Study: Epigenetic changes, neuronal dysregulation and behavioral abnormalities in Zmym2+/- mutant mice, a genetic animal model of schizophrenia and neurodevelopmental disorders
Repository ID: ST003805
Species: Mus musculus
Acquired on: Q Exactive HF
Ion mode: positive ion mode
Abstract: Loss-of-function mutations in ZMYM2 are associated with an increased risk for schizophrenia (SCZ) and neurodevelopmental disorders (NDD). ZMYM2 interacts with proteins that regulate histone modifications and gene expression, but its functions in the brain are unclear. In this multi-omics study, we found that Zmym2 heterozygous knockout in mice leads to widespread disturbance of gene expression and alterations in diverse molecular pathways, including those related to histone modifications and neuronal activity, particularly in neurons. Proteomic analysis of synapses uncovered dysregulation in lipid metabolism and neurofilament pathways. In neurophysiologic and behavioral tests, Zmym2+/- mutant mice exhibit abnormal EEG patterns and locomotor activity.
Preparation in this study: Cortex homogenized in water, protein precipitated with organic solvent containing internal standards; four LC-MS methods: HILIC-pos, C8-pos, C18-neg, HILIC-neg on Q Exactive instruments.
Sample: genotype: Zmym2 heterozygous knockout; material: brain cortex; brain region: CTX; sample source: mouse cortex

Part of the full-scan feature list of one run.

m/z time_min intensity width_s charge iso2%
124.087 6.23 1.4e7 2 - -
214.090 6.24 9.5e6 2 - -
526.293 6.25 1.3e7 4 1 4
148.004 6.25 3.6e6 1 - -
144.982 6.26 7.9e6 2 - -
126.022 6.26 2.0e8 1 1 -
124.087 6.26 1.7e7 1 1 -
144.982 6.27 9.0e6 3 1 45
502.293 6.28 8.1e6 4 1 -
148.004 6.28 5.4e6 4 - -
124.087 6.29 2.2e7 1 - -
144.982 6.29 8.9e6 4 - -
438.298 6.29 4.0e6 3 1 3
148.060 6.30 3.7e6 6 1 -
137.046 6.31 5.8e6 4 1 1
203.053 6.32 3.7e7 5 1 1
124.087 6.32 2.4e7 2 - -
214.090 6.32 8.2e6 17 - -
482.324 6.33 1.1e7 3 1 4
124.087 6.34 2.5e7 2 - -
126.022 6.35 2.6e7 2 - -
144.982 6.36 5.4e6 2 - -
124.087 6.37 2.8e7 1 - -
250.180 6.37 1.1e7 2 1 1
101.071 6.37 3.1e6 4 - -
250.180 6.38 1.0e7 2 1 1
144.982 6.38 4.9e6 4 - -
101.071 6.39 3.7e6 1 - -
126.022 6.40 1.4e7 2 - -
124.087 6.40 2.9e7 2 - -
124.087 6.42 2.9e7 1 - -
160.076 6.44 3.0e6 3 1 -
124.087 6.44 3.1e7 2 - -
101.071 6.44 4.7e6 2 - -
101.071 6.46 5.0e6 4 1 -
116.107 6.47 3.0e6 2 - -
116.107 6.50 3.0e6 2 - -
101.071 6.50 5.2e6 4 - -
124.087 6.51 2.9e7 1 - -
126.022 6.52 7.2e6 3 - -
101.071 6.54 5.3e6 4 1 -
126.022 6.54 5.7e6 1 - -
126.022 6.55 5.3e6 1 - -
214.090 6.56 7.6e6 2 - -
126.022 6.57 3.8e6 2 - -
124.087 6.58 2.1e7 1 - -
101.071 6.58 3.2e6 5 - -
124.087 6.59 1.6e7 2 - -
114.066 6.61 3.3e6 1 1 -
124.087 6.62 8.2e6 1 - -
114.066 6.63 1.4e7 1 - -
124.087 6.63 6.9e6 1 - -
114.066 6.64 1.9e7 1 - -
114.066 6.66 2.6e7 2 1 -
782.568 6.66 8.5e7 4 1 13
114.066 6.68 2.2e7 1 - -
788.614 6.70 6.0e7 3 1 13
786.599 6.70 2.9e7 4 1 -
214.090 6.70 5.0e6 3 - -
785.588 6.70 4.0e6 3 - -
84.508 6.71 3.3e6 1 - -
124.087 6.72 5.5e6 2 - -
84.508 6.74 7.0e6 3 - -
760.583 6.75 2.4e8 5 1 15
758.569 6.75 1.0e7 6 - -
84.619 6.75 3.3e6 3 - -
759.572 6.76 5.0e6 6 - -
763.600 6.77 7.1e6 6 1 7
84.508 6.77 6.9e6 6 - -
84.509 6.77 4.8e6 3 - -
746.606 6.78 5.5e6 5 1 9
732.554 6.79 2.3e7 6 1 -
214.090 6.80 4.4e6 5 - -
734.569 6.82 2.1e8 5 1 11
81.617 6.82 6.0e6 4 - -
81.618 6.82 4.3e6 5 - -
124.087 6.83 8.2e6 3 - -
720.590 6.83 3.0e6 4 - -
720.554 6.83 3.0e6 4 1 10
174.137 6.84 6.3e6 2 1 -
706.538 6.85 2.2e7 4 1 10
166.086 6.85 1.8e7 2 1 -
120.081 6.86 4.4e6 2 1 -
128.131 6.86 4.2e6 2 - -
166.086 6.86 2.3e7 1 1 1
174.137 6.87 3.2e7 2 - -
124.087 6.87 1.3e7 2 - -
120.081 6.87 4.9e6 2 - -
756.550 6.88 4.3e6 5 1 -
175.140 6.88 3.0e6 3 1 -
101.071 6.90 5.2e6 2 1 -
124.087 6.91 1.9e7 4 - -
101.071 6.91 5.7e6 2 1 -
214.090 6.92 6.9e6 7 - -
124.087 6.94 1.9e7 1 - -
214.090 6.94 7.1e6 6 - -
101.071 6.94 5.6e6 1 - -
182.081 6.95 4.6e6 3 1 -
101.071 6.95 5.9e6 2 - -
124.087 6.96 2.0e7 1 1 -
124.087 6.98 2.0e7 3 - -
101.071 6.99 6.5e6 1 1 -
101.071 7.00 6.6e6 2 - -
124.087 7.02 1.6e7 1 1 -
101.071 7.03 6.3e6 2 - -
124.087 7.04 1.8e7 3 1 -
101.071 7.05 7.0e6 2 1 -
74.096 7.06 3.1e6 1 - -
214.090 7.06 6.1e6 3 - -
124.087 7.07 1.5e7 1 1 -
101.071 7.08 6.2e6 1 - -
132.102 7.08 4.3e6 1 1 -
214.090 7.09 6.1e6 4 - -
124.087 7.10 1.1e7 3 - -
74.096 7.10 4.1e6 2 - -
132.102 7.11 1.4e7 1 1 1
101.071 7.11 5.5e6 1 - -
74.096 7.11 4.4e6 1 - -
132.102 7.12 1.8e7 3 1 -
86.096 7.12 3.9e6 2 1 -
124.087 7.13 6.9e6 1 - -
101.071 7.13 5.5e6 4 1 -
214.090 7.14 6.3e6 1 - -
86.096 7.14 3.2e6 2 - -
74.096 7.15 5.3e6 2 - -
74.096 7.15 5.1e6 2 - -
124.087 7.16 5.4e6 5 - -
150.058 7.17 4.8e6 1 - -
101.071 7.17 3.7e6 1 - -
74.097 7.23 6.5e6 2 - -
124.087 7.23 3.3e6 1 - -
74.096 7.24 7.3e6 2 - -
214.090 7.25 6.4e6 3 - -
74.096 7.25 7.0e6 2 - -
753.587 7.25 4.5e6 5 1 11
86.096 7.25 3.4e6 3 1 -
731.605 7.26 3.7e7 4 1 12
729.590 7.26 1.2e7 4 1 -
132.102 7.26 1.1e7 2 1 -
74.096 7.27 8.7e6 2 1 -
74.096 7.28 9.2e6 1 1 -
74.096 7.29 9.3e6 1 - -
74.097 7.30 8.8e6 1 1 -
132.102 7.30 5.0e6 2 - -
214.090 7.30 6.4e6 3 - -
74.096 7.31 9.4e6 1 1 -
74.096 7.31 8.9e6 1 1 -
74.096 7.36 9.1e6 4 - -
214.090 7.37 6.5e6 1 - -
74.096 7.39 9.7e6 2 - -
146.092 7.40 3.5e6 1 1 -
74.096 7.40 9.4e6 2 - -
214.090 7.40 6.3e6 4 - -
74.096 7.41 9.3e6 2 - -
226.951 7.42 9.4e6 1 - -
90.977 7.42 4.8e6 1 - -
74.096 7.42 8.9e6 2 - -
90.977 7.43 8.6e6 1 1 -
226.951 7.44 1.8e7 1 - -
90.977 7.44 1.2e7 1 1 -
158.964 7.44 5.2e6 1 1 1
74.096 7.45 9.5e6 2 1 -
226.951 7.45 1.9e7 3 1 1
90.977 7.45 1.2e7 2 1 -
90.977 7.46 1.3e7 4 1 -
214.090 7.46 6.3e6 1 - -
74.096 7.48 9.4e6 1 - -
74.096 7.50 1.0e7 2 - -
214.090 7.51 6.5e6 4 - -
74.096 7.52 1.0e7 3 1 -
118.086 7.54 3.1e6 1 - -
118.086 7.55 8.1e6 2 - -
118.086 7.57 8.9e6 3 1 -
74.096 7.59 1.0e7 1 - -
80.131 7.59 4.3e6 1 1 -
126.137 7.59 1.6e7 4 - -
214.090 7.59 6.6e6 3 - -
80.131 7.59 4.2e6 3 1 -
214.090 7.61 6.8e6 6 - -
74.096 7.62 1.1e7 2 - -
126.137 7.63 7.6e6 2 1 -
74.097 7.64 1.0e7 2 - -
118.087 7.64 3.0e6 2 - -
74.096 7.64 1.0e7 1 - -
74.096 7.65 1.0e7 1 - -
104.071 7.67 1.7e7 1 - -
74.096 7.67 9.5e6 5 - -
87.044 7.67 1.2e7 1 1 -
86.060 7.67 8.8e6 1 - -
104.071 7.68 8.9e7 1 1 -
106.086 7.68 1.9e7 1 1 -
87.044 7.69 3.1e7 1 1 -
86.060 7.69 2.4e7 1 1 -
104.071 7.69 1.5e8 1 1 -
148.060 7.69 5.1e6 1 - -
87.044 7.70 4.3e7 1 1 1
106.086 7.70 3.4e7 1 1 -
104.071 7.70 2.0e8 3 1 -
86.060 7.70 4.0e7 3 1 -
87.044 7.71 5.2e7 2 1 -
106.086 7.71 3.9e7 1 1 -
130.050 7.71 4.0e6 1 - -
544.340 7.71 3.8e6 3 1 5
104.071 7.71 1.9e8 1 1 -
106.086 7.71 4.3e7 1 1 -
105.074 7.71 9.1e6 3 1 2
522.356 7.72 3.3e6 3 1 5
214.090 7.72 7.1e6 7 - -
582.296 7.72 3.3e6 2 1 5
148.060 7.72 6.2e7 2 1 1
106.086 7.72 4.1e7 2 - -
560.311 7.72 4.2e6 3 1 6
84.044 7.73 3.4e6 3 1 2
122.925 7.73 1.9e7 1 - -
130.050 7.74 8.7e6 3 1 -
149.064 7.74 3.4e6 4 1 -
223.972 7.74 2.7e7 2 - -
179.982 7.74 6.5e6 3 1 15
225.970 7.74 4.1e6 1 1 -
148.060 7.75 6.2e7 3 - -
104.071 7.75 4.4e7 2 1 -
223.972 7.75 2.9e7 2 1 1
122.925 7.76 4.3e7 1 - -
261.928 7.76 1.7e7 4 1 21
345.889 7.76 9.1e6 3 1 29
122.925 7.77 5.3e7 2 - -
124.923 7.77 8.2e6 2 - -
562.327 7.77 4.4e6 5 1 4
290.847 7.78 2.4e7 4 - -
206.886 7.78 2.1e7 4 1 22
292.845 7.78 7.1e6 5 1 11
458.770 7.78 3.8e6 5 - -
74.096 7.79 4.7e6 3 - -
122.925 7.79 5.2e7 1 1 -
212.852 7.80 5.1e6 4 - -
104.107 7.80 4.8e6 5 - -
174.896 7.80 4.1e6 6 - -
524.371 7.80 3.3e6 5 1 6
122.925 7.80 5.2e7 3 1 -
181.962 7.80 4.2e6 2 1 -
212.852 7.82 5.0e6 3 - -
74.096 7.83 5.0e6 1 - -
122.925 7.83 3.4e7 3 - -
104.071 7.84 7.5e6 3 - -
74.096 7.84 5.5e6 2 - -
214.090 7.85 6.6e6 3 - -
74.096 7.85 5.5e6 1 - -
522.356 7.86 3.1e6 5 1 4
104.071 7.86 4.9e6 1 - -
74.096 7.87 5.8e6 2 - -
122.925 7.87 1.4e7 2 - -
104.107 7.87 3.8e6 1 - -
148.060 7.88 9.3e6 7 - -
104.107 7.88 5.0e6 1 - -
104.071 7.88 4.6e6 1 - -
122.925 7.89 9.2e6 1 - -
104.107 7.91 7.5e6 3 1 -
122.925 7.91 6.9e6 3 - -
74.096 7.91 5.8e6 1 - -
104.107 7.92 7.6e6 2 1 -
74.096 7.92 5.8e6 1 - -
90.055 7.92 3.3e6 1 - -
74.097 7.93 5.2e6 1 - -
150.113 7.93 3.1e6 5 - -
496.340 7.93 2.2e7 5 1 4
534.296 7.94 1.8e7 5 1 6
90.055 7.94 7.9e6 1 - -
90.055 7.95 8.3e6 2 - -
146.118 7.95 6.8e6 2 - -
90.055 7.95 1.0e7 1 - -
74.097 7.95 4.9e6 2 - -
148.060 7.96 6.4e6 2 - -
90.055 7.96 1.2e7 1 1 -
74.096 7.97 5.1e6 2 - -
146.118 7.98 2.6e7 2 1 -
90.055 7.98 1.0e7 1 1 -
104.071 7.98 4.0e6 4 - -
308.091 7.98 1.6e7 3 1 4
346.047 7.98 3.3e6 5 - -
146.118 7.99 2.6e7 3 - -
90.055 7.99 8.5e6 1 - -
134.045 7.99 3.3e6 1 - -
90.055 8.00 5.8e6 3 - -
214.090 8.01 7.7e6 2 - -
74.096 8.01 5.0e6 2 - -
134.045 8.01 6.3e6 1 - -
214.090 8.03 7.1e6 2 - -
74.096 8.04 4.8e6 2 - -
134.045 8.05 9.0e6 2 1 1
74.096 8.05 4.7e6 1 - -
120.102 8.06 3.8e6 1 - -
134.045 8.07 8.7e6 3 1 -
214.090 8.07 7.2e6 3 - -
74.097 8.07 4.3e6 2 - -
90.091 8.08 3.3e6 1 1 -
120.102 8.09 5.9e6 4 1 -
134.045 8.11 8.9e6 3 - -
74.096 8.11 4.5e6 2 - -
130.050 8.16 2.9e7 2 - -
130.050 8.17 4.2e7 1 - -
134.045 8.17 4.8e6 3 - -
167.022 8.17 6.6e6 2 - -
187.030 8.18 8.0e6 3 - -
147.076 8.18 1.7e8 2 - -
104.071 8.18 3.4e6 1 - -
185.032 8.19 1.1e8 6 1 1
167.022 8.19 6.8e6 1 1 7
147.076 8.20 1.8e8 2 1 1
130.050 8.20 6.4e7 3 1 1
169.058 8.20 8.5e6 6 1 1
84.044 8.20 7.5e6 3 1 -
222.988 8.20 3.2e6 4 1 15
104.071 8.20 3.5e6 7 - -
167.022 8.21 6.7e6 3 - -
148.080 8.21 8.7e6 3 - -
186.036 8.21 6.1e6 2 - -
148.060 8.22 3.3e6 2 1 -
130.050 8.22 4.6e7 2 - -
134.045 8.23 3.3e6 6 - -
116.071 8.23 6.2e6 1 - -
186.036 8.24 3.2e6 1 - -
116.071 8.25 1.2e7 1 - -
187.031 8.25 3.8e6 3 - -
148.060 8.25 3.2e6 8 - -
116.071 8.28 6.1e7 4 - -
147.077 8.30 1.5e7 3 1 -
117.074 8.30 3.4e6 3 - -
74.097 8.31 3.5e6 3 - -
124.087 8.32 4.4e6 1 - -
124.087 8.33 6.5e6 1 - -
217.130 8.33 3.7e6 3 1 -
247.166 8.34 7.3e7 2 - -
185.032 8.39 3.8e6 1 - -
268.052 8.39 3.6e6 3 1 7
147.077 8.39 4.6e6 4 - -
247.166 8.42 1.9e8 5 - -
248.164 8.42 4.4e6 8 1 -
124.087 8.42 2.0e7 1 1 -
248.170 8.43 2.5e7 8 - -
124.087 8.43 2.0e7 3 - -
132.077 8.44 4.3e8 1 1 -
104.107 8.44 4.6e7 1 - -
90.055 8.45 4.8e6 1 - -
154.059 8.45 4.4e6 2 1 -
137.071 8.45 3.4e6 3 1 -
104.107 8.45 1.1e8 1 - -
104.107 8.46 1.6e8 1 - -
170.033 8.46 2.9e7 9 1 7
90.055 8.46 6.2e6 1 - -
133.080 8.46 3.9e7 2 - -
104.107 8.47 6.7e8 2 1 -
105.110 8.47 2.5e7 1 - -
132.077 8.48 8.9e8 6 1 -
133.074 8.48 9.6e6 3 1 -
104.107 8.49 7.6e8 1 - -
263.146 8.49 6.9e7 5 1 1
90.055 8.49 7.4e6 5 1 -
104.107 8.49 9.2e8 1 - -
133.074 8.50 9.3e6 4 - -
525.285 8.50 4.0e6 3 - -
104.107 8.51 1.0e9 1 - -
104.107 8.52 1.0e9 1 1 -
104.107 8.53 9.8e8 1 1 -
105.110 8.53 5.6e7 4 - -
104.107 8.54 8.5e8 2 - -
160.133 8.54 6.5e6 1 - -
154.059 8.54 3.6e6 1 - -
104.107 8.55 8.3e8 1 - -
114.066 8.55 3.7e6 8 - -
104.107 8.56 6.4e8 1 - -
132.077 8.56 4.2e8 1 - -
104.107 8.56 5.5e8 1 - -
132.077 8.58 3.4e8 3 - -
104.107 8.58 3.3e8 2 - -
160.133 8.60 4.1e7 4 1 -
216.063 8.62 6.7e6 5 1 -
124.087 8.62 3.6e6 4 - -
132.077 8.65 1.2e8 3 - -
104.107 8.66 3.9e7 2 - -
214.090 8.68 1.1e7 46 - -
132.077 8.69 7.3e7 3 1 -
104.107 8.70 2.2e7 1 - -
104.107 8.72 1.9e7 1 - -
170.033 8.72 6.7e6 6 - -
104.107 8.73 1.9e7 2 1 -
151.035 8.75 5.7e6 1 - -
132.077 8.76 3.8e7 6 - -
110.009 8.76 3.0e6 1 - -
104.107 8.77 1.4e7 1 - -
151.035 8.77 1.2e7 1 - -
104.107 8.78 1.4e7 1 - -
110.009 8.78 6.6e6 2 - -
129.066 8.79 1.2e7 2 - -
151.035 8.79 2.1e7 1 - -
104.107 8.80 1.4e7 2 - -
129.066 8.80 1.3e7 2 1 1
247.166 8.80 9.1e6 6 - -
110.009 8.81 8.6e6 1 1 -
151.035 8.82 2.5e7 3 1 14
153.033 8.83 3.4e6 3 - -
